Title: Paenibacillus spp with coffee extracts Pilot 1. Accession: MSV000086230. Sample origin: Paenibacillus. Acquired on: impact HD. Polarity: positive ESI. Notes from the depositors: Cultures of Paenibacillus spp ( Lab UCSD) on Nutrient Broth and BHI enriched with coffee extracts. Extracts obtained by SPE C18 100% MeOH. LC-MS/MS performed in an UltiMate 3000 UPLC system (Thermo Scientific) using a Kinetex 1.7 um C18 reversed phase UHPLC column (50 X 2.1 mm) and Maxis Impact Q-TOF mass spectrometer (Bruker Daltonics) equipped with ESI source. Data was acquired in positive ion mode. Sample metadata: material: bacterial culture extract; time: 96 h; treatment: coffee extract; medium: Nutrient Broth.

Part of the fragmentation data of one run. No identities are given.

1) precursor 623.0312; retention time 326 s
```text
(331.9421,14)
(393.9619,27)
(413.9698,16)
(415.9655,17)
(455.9817,21)
(475.9890,23)
(477.9841,38)
(540.0035,100)
(558.0135,33)
(623.0310,78)
```

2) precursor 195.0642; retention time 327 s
```text
(69.0016,3)
(70.0223,2)
(83.0207,7)
(109.0039,6)
(110.0363,27)
(111.0207,3)
(123.0098,15)
(138.0356,100)
(139.0401,5)
(195.0640,21)
```

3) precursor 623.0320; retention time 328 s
```text
(331.9430,13)
(393.9616,26)
(413.9688,17)
(415.9650,14)
(455.9821,19)
(475.9885,22)
(477.9837,41)
(540.0032,100)
(558.0140,35)
(623.0317,75)
```

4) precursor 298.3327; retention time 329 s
```text
(156.1467,2)
(158.1622,20)
(159.1656,2)
(184.1820,2)
(186.1971,21)
(187.1994,3)
(298.3323,100)
```

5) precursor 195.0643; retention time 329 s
```text
(81.0063,2)
(83.0204,9)
(109.0051,3)
(110.0364,22)
(123.0099,14)
(124.0804,2)
(138.0354,100)
(139.0392,3)
(154.0464,3)
(195.0640,20)
```

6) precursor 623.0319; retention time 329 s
```text
(331.9428,14)
(393.9624,25)
(413.9695,15)
(415.9650,14)
(455.9825,20)
(475.9895,21)
(477.9845,37)
(540.0036,100)
(558.0151,35)
(623.0319,71)
```

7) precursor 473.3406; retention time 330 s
```text
(64.9347,2)
(228.9666,2)
(251.0295,26)
(252.0313,3)
(307.0940,19)
(308.0980,4)
(363.1606,12)
(364.1647,3)
(419.2274,3)
(473.3386,100)
```

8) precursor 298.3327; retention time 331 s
```text
(71.0432,1)
(156.1465,2)
(158.1622,22)
(159.1664,2)
(184.1810,1)
(186.1973,23)
(187.2020,3)
(298.3322,100)
```

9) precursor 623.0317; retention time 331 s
```text
(331.9420,16)
(393.9626,26)
(413.9692,16)
(415.9651,14)
(455.9810,20)
(475.9916,23)
(477.9840,39)
(540.0040,100)
(558.0149,31)
(623.0312,73)
```

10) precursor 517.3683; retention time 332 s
```text
(104.9558,5)
(123.0830,3)
(128.9202,3)
(186.9724,13)
(195.0651,2)
(228.9633,5)
(268.9780,3)
(363.1603,3)
(517.3673,100)
```

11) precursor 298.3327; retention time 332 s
```text
(156.1453,2)
(158.1622,20)
(159.1648,3)
(184.1811,2)
(185.1829,1)
(186.1972,22)
(187.1994,4)
(298.3325,100)
```

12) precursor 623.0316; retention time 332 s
```text
(331.9424,13)
(393.9620,24)
(413.9688,16)
(415.9663,15)
(455.9814,20)
(475.9896,25)
(477.9846,35)
(540.0035,100)
(558.0148,36)
(623.0323,77)
```

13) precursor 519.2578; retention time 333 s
```text
(123.0849,1)
(188.9483,1)
(228.9610,2)
(517.3664,21)
(517.4655,1)
(519.2579,100)
```

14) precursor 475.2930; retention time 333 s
```text
(104.9557,5)
(147.0882,5)
(228.9644,5)
(251.0290,100)
(252.0331,15)
(307.0963,82)
(308.0980,23)
(363.1615,61)
(364.1654,11)
(473.3396,34)
```

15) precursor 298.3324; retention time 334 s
```text
(85.0612,1)
(156.1468,2)
(158.1622,22)
(159.1660,3)
(184.1826,3)
(185.1839,1)
(186.1972,20)
(187.1998,2)
(298.3322,100)
```

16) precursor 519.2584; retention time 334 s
```text
(104.9584,2)
(128.9221,2)
(186.9711,1)
(251.1223,2)
(307.0909,1)
(363.1608,1)
(444.3855,1)
(517.2628,1)
(517.3679,12)
(519.2579,100)
```

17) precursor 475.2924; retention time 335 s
```text
(104.9559,5)
(147.0884,4)
(186.9703,4)
(251.0290,100)
(252.0326,24)
(307.0951,75)
(308.0986,14)
(363.1608,67)
(364.1674,14)
(473.3388,24)
```

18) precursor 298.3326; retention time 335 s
```text
(71.0422,1)
(156.1466,3)
(157.1511,1)
(158.1628,20)
(159.1665,2)
(184.1808,2)
(186.1969,21)
(187.2019,2)
(298.3319,100)
```

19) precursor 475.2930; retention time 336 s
```text
(104.9567,3)
(251.0281,100)
(252.0325,15)
(307.0952,72)
(308.0977,20)
(363.1618,54)
(364.1638,14)
(365.1669,3)
(419.2286,4)
(473.3405,8)
```

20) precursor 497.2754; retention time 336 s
```text
(104.9564,6)
(128.9205,3)
(186.9701,4)
(264.9342,4)
(385.1491,5)
(386.1462,3)
(441.2110,38)
(442.2135,11)
(443.2191,3)
(497.2749,100)
```

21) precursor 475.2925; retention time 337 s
```text
(147.0869,2)
(174.9900,2)
(251.0290,100)
(252.0316,17)
(269.0406,3)
(307.0959,76)
(308.0996,18)
(363.1615,56)
(364.1660,15)
(419.2253,2)
```

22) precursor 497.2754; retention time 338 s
```text
(104.9558,7)
(184.8645,2)
(186.9698,7)
(195.0619,2)
(236.0386,2)
(268.9821,2)
(385.1480,2)
(441.2138,30)
(442.2117,12)
(497.2745,100)
```

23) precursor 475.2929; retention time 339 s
```text
(104.9570,3)
(174.9891,3)
(251.0283,100)
(252.0321,17)
(253.0347,2)
(307.0959,79)
(308.0998,18)
(325.1064,3)
(363.1615,54)
(364.1645,13)
```

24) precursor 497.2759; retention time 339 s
```text
(104.9566,14)
(186.9709,10)
(241.1166,3)
(254.9670,5)
(385.1472,5)
(441.2082,31)
(442.2144,15)
(497.2738,100)
```

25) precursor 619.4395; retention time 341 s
```text
(331.9408,11)
(393.9618,15)
(413.9684,12)
(415.9638,10)
(455.9817,17)
(475.9890,19)
(477.9853,30)
(540.0028,82)
(558.0135,28)
(619.4384,100)
```

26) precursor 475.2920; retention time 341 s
```text
(104.9556,6)
(186.9702,4)
(228.9631,4)
(251.0286,100)
(252.0326,21)
(307.0954,86)
(308.0988,17)
(363.1620,68)
(364.1647,19)
(365.1655,4)
```

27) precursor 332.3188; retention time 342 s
```text
(91.0159,65)
(92.0202,8)
(104.9563,2)
(119.0501,2)
(156.1446,1)
(240.2494,100)
(241.2525,17)
(242.2565,2)
(332.3184,62)
```

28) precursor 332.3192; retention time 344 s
```text
(91.0159,100)
(92.0198,8)
(104.9569,3)
(156.1431,1)
(240.2494,93)
(241.2530,18)
(242.2572,2)
(332.3186,60)
```

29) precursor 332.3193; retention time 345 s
```text
(64.9941,1)
(91.0157,100)
(92.0193,11)
(95.0464,1)
(104.9552,3)
(156.1457,1)
(240.2496,82)
(241.2524,16)
(242.2551,1)
(332.3192,62)
```

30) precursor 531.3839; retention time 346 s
```text
(64.9333,2)
(104.9564,2)
(214.9454,3)
(228.9627,6)
(251.0259,3)
(307.0963,6)
(363.1608,13)
(419.2292,3)
(445.0440,1)
(531.3823,100)
```

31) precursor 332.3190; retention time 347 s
```text
(64.9952,3)
(91.0158,100)
(92.0190,13)
(104.9576,6)
(110.0358,1)
(129.0683,1)
(240.2490,97)
(241.2537,18)
(242.2601,1)
(332.3188,60)
```

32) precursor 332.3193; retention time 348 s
```text
(90.9391,1)
(91.0159,90)
(92.0198,7)
(104.9571,3)
(240.2492,100)
(241.2536,15)
(332.3193,58)
```

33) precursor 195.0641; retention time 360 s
```text
(83.0203,8)
(97.0029,2)
(98.0225,3)
(109.0045,2)
(110.0360,29)
(123.0093,16)
(138.0356,100)
(139.0391,8)
(154.0437,2)
(195.0638,27)
```

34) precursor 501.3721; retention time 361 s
```text
(90.9396,2)
(104.9566,12)
(172.9527,2)
(184.8629,3)
(186.9714,13)
(268.9820,2)
(364.3119,3)
(430.3609,6)
(432.3737,2)
(501.3721,100)
```

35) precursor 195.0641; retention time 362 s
```text
(69.0023,3)
(83.0197,10)
(109.0051,4)
(110.0370,32)
(111.0204,2)
(111.0385,2)
(123.0104,15)
(138.0354,100)
(139.0379,5)
(195.0642,28)
```

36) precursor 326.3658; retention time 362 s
```text
(184.1819,3)
(184.8645,1)
(186.1971,29)
(187.2000,4)
(326.3660,100)
```

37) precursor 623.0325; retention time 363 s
```text
(331.9426,12)
(393.9620,25)
(413.9694,15)
(415.9650,13)
(455.9820,21)
(475.9883,24)
(477.9850,38)
(540.0031,100)
(558.0167,35)
(623.0316,72)
```

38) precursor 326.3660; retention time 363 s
```text
(104.9567,1)
(184.1807,3)
(184.8623,1)
(185.1836,1)
(186.1974,31)
(187.2003,4)
(326.3658,100)
```

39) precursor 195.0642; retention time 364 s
```text
(83.0202,7)
(98.0226,3)
(109.0051,5)
(110.0363,23)
(111.0209,2)
(123.0106,18)
(138.0354,100)
(139.0404,3)
(154.0446,3)
(195.0634,22)
```

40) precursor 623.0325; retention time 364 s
```text
(351.9499,10)
(393.9620,23)
(413.9697,16)
(415.9662,16)
(455.9812,21)
(475.9893,23)
(477.9847,37)
(540.0043,100)
(558.0142,34)
(623.0323,80)
```

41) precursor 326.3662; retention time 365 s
```text
(71.0437,1)
(104.9566,1)
(184.1805,3)
(184.8627,1)
(186.1971,33)
(187.2007,4)
(326.3655,100)
```

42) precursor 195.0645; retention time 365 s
```text
(70.0230,3)
(83.0202,8)
(98.0247,3)
(109.0058,5)
(110.0364,24)
(111.0198,2)
(123.0095,17)
(138.0353,100)
(139.0391,4)
(195.0630,22)
```

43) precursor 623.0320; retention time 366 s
```text
(331.9418,12)
(393.9618,22)
(413.9675,16)
(415.9639,17)
(455.9810,22)
(475.9900,23)
(477.9854,39)
(540.0037,100)
(558.0139,37)
(623.0311,70)
```

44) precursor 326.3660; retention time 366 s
```text
(104.9564,1)
(184.1813,3)
(186.1967,34)
(187.2008,5)
(326.3656,100)
```

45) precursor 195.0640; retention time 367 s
```text
(69.0024,3)
(70.0211,4)
(83.0207,8)
(109.0054,6)
(110.0365,32)
(123.0099,16)
(138.0354,100)
(139.0398,6)
(154.0452,4)
(195.0645,20)
```

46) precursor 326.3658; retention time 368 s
```text
(85.0619,1)
(104.9547,1)
(184.1816,3)
(184.8661,1)
(186.1972,31)
(187.2002,4)
(326.3658,100)
```

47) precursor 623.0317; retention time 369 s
```text
(331.9435,12)
(393.9618,24)
(413.9691,18)
(415.9659,12)
(455.9826,24)
(475.9879,25)
(477.9853,39)
(540.0038,100)
(558.0153,34)
(623.0327,81)
```

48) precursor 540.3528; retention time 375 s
```text
(64.9334,1)
(186.9678,1)
(214.9429,2)
(228.9631,10)
(257.2513,1)
(282.2628,2)
(496.3226,2)
(497.2718,4)
(497.3268,2)
(540.3529,100)
```

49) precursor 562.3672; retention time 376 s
```text
(123.0850,3)
(518.3357,10)
(518.8460,7)
(559.1279,4)
(559.4169,9)
(559.5161,16)
(560.1323,5)
(560.4208,7)
(560.5181,6)
(562.3677,100)
```

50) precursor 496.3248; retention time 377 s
```text
(89.0222,2)
(104.9562,3)
(172.9545,4)
(184.8641,3)
(186.9704,17)
(254.9625,2)
(268.9840,4)
(381.2860,3)
(441.2128,4)
(496.3243,100)
```

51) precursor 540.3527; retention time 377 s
```text
(104.9570,3)
(184.8648,3)
(186.9714,6)
(214.9456,6)
(228.9619,20)
(256.2440,3)
(282.2614,4)
(496.3241,8)
(497.2779,6)
(540.3533,100)
```

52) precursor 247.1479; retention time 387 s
```text
(80.9064,7)
(83.0208,6)
(107.0243,8)
(124.0537,100)
(125.0569,11)
(148.0573,22)
(154.0471,5)
(165.0857,14)
(184.8646,7)
```

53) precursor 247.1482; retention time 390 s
```text
(80.9087,9)
(83.0193,5)
(120.0443,5)
(124.0544,100)
(148.0576,34)
(154.0455,5)
(165.0854,12)
(166.9828,6)
```

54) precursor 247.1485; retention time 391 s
```text
(70.0229,5)
(80.9105,6)
(83.0204,4)
(107.0253,8)
(124.0541,100)
(125.0572,9)
(148.0571,10)
(165.0840,14)
(189.0841,5)
```

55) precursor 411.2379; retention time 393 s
```text
(104.9561,21)
(128.9185,5)
(184.8636,10)
(329.2302,100)
(330.2332,24)
(331.2355,4)
```

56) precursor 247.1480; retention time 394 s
```text
(83.0195,6)
(107.0242,10)
(120.0474,10)
(124.0545,100)
(125.0581,5)
(148.0554,23)
(154.0468,10)
(165.0869,13)
(184.8673,7)
(189.0862,4)
```

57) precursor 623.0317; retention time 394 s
```text
(393.9630,26)
(413.9692,15)
(455.9832,21)
(475.9879,28)
(477.9846,36)
(540.0033,100)
(558.0146,34)
(620.4101,57)
(620.9105,47)
(623.0330,69)
```

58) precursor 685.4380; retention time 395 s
```text
(329.2365,1)
(519.2566,4)
(520.2652,1)
(598.3961,2)
(599.3994,1)
(620.4066,1)
(620.9109,1)
(642.4329,3)
(642.9249,2)
(685.4373,100)
```

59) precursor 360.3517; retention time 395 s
```text
(91.0159,77)
(128.9221,5)
(184.8635,10)
(268.2822,100)
(269.2853,23)
(360.3522,94)
```

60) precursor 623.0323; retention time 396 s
```text
(393.9615,11)
(455.9808,13)
(475.9890,11)
(477.9834,19)
(540.0030,53)
(558.0153,18)
(620.4095,100)
(620.9114,72)
(621.4132,25)
(623.0317,41)
```

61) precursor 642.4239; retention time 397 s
```text
(144.0479,1)
(166.0650,1)
(184.8632,1)
(186.9744,1)
(329.2284,3)
(493.2420,1)
(576.3888,1)
(598.3962,7)
(598.8937,3)
(642.4232,100)
```

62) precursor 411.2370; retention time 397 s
```text
(104.9561,9)
(176.9860,7)
(184.8623,15)
(185.8647,4)
(329.2295,100)
(330.2327,16)
(409.2107,4)
```

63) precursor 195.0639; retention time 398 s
```text
(69.0034,2)
(83.0203,6)
(98.0223,4)
(109.0048,5)
(110.0356,26)
(111.0197,3)
(123.0096,11)
(124.0787,3)
(138.0356,100)
(195.0631,27)
```

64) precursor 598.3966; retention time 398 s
```text
(133.0553,1)
(144.0473,1)
(184.8602,1)
(228.9626,1)
(519.2581,7)
(520.2585,2)
(554.3700,2)
(554.8702,1)
(555.3752,1)
(598.3963,100)
```

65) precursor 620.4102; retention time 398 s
```text
(393.9627,9)
(415.9652,6)
(475.9883,7)
(477.9854,16)
(540.0031,46)
(541.0098,6)
(558.0144,15)
(576.3807,11)
(576.8829,6)
(620.4116,100)
```

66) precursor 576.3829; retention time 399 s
```text
(104.9573,1)
(133.0552,1)
(184.8633,1)
(329.2329,2)
(413.2570,1)
(532.3530,2)
(532.8515,1)
(533.3574,1)
(573.5332,1)
(576.3826,100)
```

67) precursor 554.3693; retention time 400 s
```text
(184.8649,1)
(228.9621,1)
(510.3432,1)
(551.6336,1)
(554.3691,100)
```

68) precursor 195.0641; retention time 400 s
```text
(69.0033,2)
(83.0205,7)
(110.0362,32)
(111.0419,3)
(123.0095,17)
(138.0353,100)
(139.0368,2)
(195.0640,21)
```

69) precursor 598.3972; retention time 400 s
```text
(184.8634,4)
(214.9443,3)
(228.9612,3)
(519.2568,20)
(520.2611,6)
(532.3512,3)
(554.3710,12)
(554.8694,10)
(555.3737,2)
(598.3971,100)
```

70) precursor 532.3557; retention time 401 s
```text
(123.0843,1)
(184.8635,1)
(186.9720,1)
(495.2967,1)
(532.3552,100)
```

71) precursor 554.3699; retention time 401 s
```text
(104.9570,2)
(176.0369,1)
(184.8630,3)
(186.9737,1)
(228.9629,2)
(266.8723,1)
(510.3420,4)
(510.8445,3)
(551.6245,1)
(554.3686,100)
```

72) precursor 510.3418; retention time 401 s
```text
(104.9557,1)
(184.8646,2)
(186.9708,2)
(256.2531,1)
(266.8740,1)
(268.9808,1)
(283.2450,1)
(346.7775,1)
(507.3287,1)
(510.3409,100)
```

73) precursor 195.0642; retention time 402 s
```text
(69.0022,2)
(83.0217,9)
(97.0056,3)
(98.0234,2)
(109.0055,2)
(110.0363,24)
(123.0100,17)
(138.0354,100)
(139.0369,5)
(195.0630,29)
```

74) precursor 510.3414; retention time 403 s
```text
(104.9573,2)
(162.8784,1)
(172.9586,1)
(184.8626,4)
(186.9708,2)
(256.2477,2)
(266.8755,2)
(268.9824,1)
(283.2472,1)
(510.3412,100)
```

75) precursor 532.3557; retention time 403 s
```text
(104.9593,1)
(184.8631,2)
(186.9739,1)
(228.9651,1)
(458.3981,1)
(459.3991,1)
(488.3268,1)
(488.8271,1)
(495.2970,6)
(532.3553,100)
```

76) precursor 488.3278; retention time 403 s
```text
(104.9571,11)
(172.9532,5)
(176.0405,2)
(184.8649,10)
(186.9727,19)
(254.9644,5)
(266.8770,4)
(268.9843,2)
(485.3891,2)
(488.3278,100)
```

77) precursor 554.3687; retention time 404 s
```text
(104.9571,1)
(184.8636,2)
(228.9653,2)
(266.8754,1)
(415.2724,1)
(488.3294,1)
(510.3422,2)
(510.8509,1)
(551.6306,3)
(554.3683,100)
```

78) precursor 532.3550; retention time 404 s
```text
(123.0812,2)
(184.8640,2)
(186.9715,1)
(195.0618,1)
(228.9678,1)
(266.8731,1)
(346.7768,1)
(458.3972,2)
(495.2958,4)
(532.3549,100)
```

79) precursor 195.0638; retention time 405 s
```text
(83.0194,7)
(109.0061,6)
(110.0368,24)
(123.0094,22)
(138.0354,100)
(139.0402,4)
(154.0428,4)
(195.0637,29)
```

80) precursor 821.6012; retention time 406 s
```text
(184.8616,1)
(186.9706,1)
(228.9605,1)
(519.2562,1)
(685.4407,1)
(821.6008,100)
```

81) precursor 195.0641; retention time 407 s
```text
(69.0016,4)
(70.0212,3)
(83.0211,7)
(109.0065,3)
(110.0359,34)
(111.0193,4)
(123.0101,19)
(138.0355,100)
(154.0417,3)
(195.0641,37)
```

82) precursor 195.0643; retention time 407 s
```text
(83.0201,7)
(109.0031,3)
(110.0374,24)
(111.0200,4)
(111.0398,3)
(123.0102,17)
(138.0356,100)
(139.0383,5)
(154.0443,4)
(195.0639,33)
```

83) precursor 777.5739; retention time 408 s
```text
(176.0402,1)
(184.8650,1)
(186.9729,1)
(198.9483,1)
(228.9623,1)
(284.7970,1)
(346.7818,1)
(777.5741,100)
```

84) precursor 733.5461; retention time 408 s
```text
(184.8631,1)
(228.9626,1)
(329.2430,1)
(733.5469,100)
```

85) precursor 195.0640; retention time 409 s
```text
(69.0006,5)
(83.0207,4)
(109.0048,6)
(110.0366,27)
(123.0096,13)
(135.0587,3)
(138.0354,100)
(139.0367,4)
(154.0414,2)
(195.0643,25)
```

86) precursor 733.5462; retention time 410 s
```text
(184.8646,2)
(194.9775,2)
(242.8260,1)
(346.7741,2)
(519.2562,1)
(531.4288,1)
(591.4938,1)
(731.4545,1)
(733.5460,100)
```

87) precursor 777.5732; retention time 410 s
```text
(104.9590,1)
(116.1091,1)
(184.8644,1)
(185.8640,1)
(228.9634,1)
(266.8788,1)
(346.7772,1)
(520.2642,1)
(777.5738,100)
```

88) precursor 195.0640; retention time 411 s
```text
(70.0228,3)
(83.0208,6)
(98.0228,2)
(109.0041,4)
(110.0358,24)
(111.0415,2)
(123.0095,18)
(138.0354,100)
(139.0379,4)
(195.0634,24)
```

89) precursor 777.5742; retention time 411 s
```text
(80.9052,1)
(184.8639,3)
(186.9712,1)
(188.9433,1)
(228.9630,1)
(381.1506,1)
(519.2640,2)
(777.5738,100)
```

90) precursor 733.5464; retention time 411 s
```text
(172.9593,1)
(184.8643,2)
(194.9803,1)
(210.0277,1)
(266.8784,1)
(285.0241,1)
(346.7805,1)
(468.1092,1)
(519.2661,1)
(733.5460,100)
```

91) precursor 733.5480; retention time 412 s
```text
(104.9572,2)
(184.8655,6)
(186.9696,2)
(188.9477,1)
(228.9616,2)
(268.9843,1)
(346.7781,2)
(468.1040,1)
(519.2601,2)
(733.5454,100)
```

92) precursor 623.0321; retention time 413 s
```text
(331.9404,16)
(393.9606,24)
(413.9705,15)
(415.9668,16)
(455.9789,24)
(475.9885,23)
(477.9852,44)
(540.0043,100)
(558.0144,38)
(623.0312,86)
```

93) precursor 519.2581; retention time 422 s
```text
(64.9343,2)
(104.9558,5)
(128.9219,2)
(184.8638,10)
(186.9726,4)
(228.9646,2)
(444.3778,4)
(517.3729,2)
(517.4667,3)
(519.2567,100)
```

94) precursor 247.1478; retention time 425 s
```text
(83.0218,6)
(124.0542,100)
(125.0512,4)
(148.0576,27)
(165.0854,21)
(184.8636,12)
```

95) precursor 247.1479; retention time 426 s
```text
(80.9075,5)
(83.0211,6)
(107.0251,9)
(124.0541,100)
(125.0571,11)
(148.0577,42)
(149.0598,7)
(165.0871,19)
(184.8641,13)
(186.8597,4)
```

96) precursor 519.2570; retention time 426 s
```text
(104.9573,2)
(123.0817,2)
(184.8630,12)
(186.9705,5)
(242.8270,1)
(251.1204,2)
(444.3788,2)
(446.3899,1)
(517.4652,3)
(519.2583,100)
```

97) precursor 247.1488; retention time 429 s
```text
(80.9060,4)
(83.0214,7)
(107.0263,13)
(124.0540,100)
(125.0563,4)
(148.0575,36)
(165.0847,13)
(184.8641,10)
```

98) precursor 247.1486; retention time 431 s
```text
(80.9069,3)
(104.9589,3)
(107.0246,10)
(124.0542,100)
(125.0551,3)
(148.0567,27)
(149.0580,3)
(165.0855,8)
(166.9803,3)
(184.8649,15)
```

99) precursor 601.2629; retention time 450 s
```text
(104.9561,11)
(172.9524,5)
(184.8656,7)
(186.9710,14)
(226.8545,3)
(266.8751,4)
(519.2582,100)
(520.2614,35)
(521.2688,6)
(599.5159,3)
```

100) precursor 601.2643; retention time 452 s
```text
(104.9560,12)
(166.9810,4)
(176.0400,3)
(184.8622,7)
(186.9718,12)
(226.8569,4)
(268.9822,4)
(519.2582,100)
(520.2605,31)
(521.2646,6)
```
